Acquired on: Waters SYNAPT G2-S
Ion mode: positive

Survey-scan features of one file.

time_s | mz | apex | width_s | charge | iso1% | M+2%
838 | 177.902 | 5.4e2 | 43 | - | - | -
838 | 392.815 | 4.6e2 | 52 | - | - | -
838 | 165.922 | 3.6e2 | 52 | - | - | -
838 | 284.926 | 2.4e2 | 59 | - | - | -
838 | 156.974 | 2.0e2 | 34 | - | - | -
838 | 227.948 | 1.9e2 | 28 | - | - | -
838 | 538.778 | 1.8e2 | 36 | - | - | -
841 | 411.756 | 6.4e2 | 28 | - | - | -
841 | 210.940 | 6.0e2 | 36 | - | - | -
841 | 375.852 | 5.2e2 | 63 | - | - | -
841 | 243.899 | 4.4e2 | 44 | - | - | -
841 | 196.411 | 4.3e2 | 28 | - | - | -
841 | 270.915 | 4.2e2 | 52 | - | - | -
841 | 251.912 | 3.8e2 | 28 | - | - | -
841 | 234.943 | 3.6e2 | 32 | - | - | -
841 | 177.967 | 3.3e2 | 20 | - | - | -
841 | 269.875 | 3.2e2 | 47 | - | - | -
841 | 228.885 | 2.6e2 | 55 | - | - | -
841 | 226.967 | 2.3e2 | 43 | - | - | -
841 | 140.972 | 2.3e2 | 24 | - | - | -
841 | 181.413 | 2.0e2 | 47 | - | - | -
841 | 339.897 | 2.0e2 | 24 | - | - | -
846 | 193.938 | 4.0e2 | 31 | - | - | -
846 | 308.857 | 3.3e2 | 31 | - | - | -
846 | 273.887 | 3.1e2 | 28 | - | - | -
846 | 386.835 | 2.8e2 | 39 | - | - | -
846 | 182.935 | 2.8e2 | 44 | - | - | -
846 | 412.764 | 2.5e2 | 31 | - | - | -
846 | 174.939 | 2.2e2 | 23 | - | - | -
846 | 149.927 | 2.1e2 | 43 | - | - | -
849 | 235.875 | 2.2e2 | 23 | - | - | -
849 | 116.930 | 2.2e2 | 36 | - | - | -
849 | 156.964 | 2.1e2 | 51 | - | - | -
849 | 184.943 | 1.9e2 | 47 | - | - | -
854 | 218.867 | 4.6e2 | 39 | - | - | -
854 | 250.955 | 4.1e2 | 44 | - | - | -
854 | 311.839 | 3.9e2 | 36 | - | - | -
854 | 399.799 | 2.5e2 | 15 | - | - | -
854 | 447.805 | 2.4e2 | 44 | - | - | -
854 | 127.971 | 2.0e2 | 31 | - | - | -
854 | 326.866 | 1.7e2 | 28 | - | - | -
854 | 240.890 | 1.6e2 | 36 | - | - | -
854 | 179.937 | 1.4e2 | 28 | - | - | -
857 | 337.863 | 2.7e2 | 47 | - | - | -
857 | 482.755 | 2.1e2 | 36 | - | - | -
861 | 210.934 | 4.4e2 | 23 | - | - | -
861 | 301.846 | 3.6e2 | 39 | - | - | -
861 | 182.932 | 2.0e2 | 23 | - | - | -
861 | 280.097 | 1.6e2 | 28 | - | - | -
865 | 149.953 | 2.4e2 | 31 | - | - | -
865 | 317.847 | 2.0e2 | 31 | - | - | -
869 | 339.832 | 4.2e2 | 55 | - | - | -
869 | 282.903 | 3.7e2 | 23 | - | - | -
877 | 238.933 | 2.6e2 | 31 | - | - | -
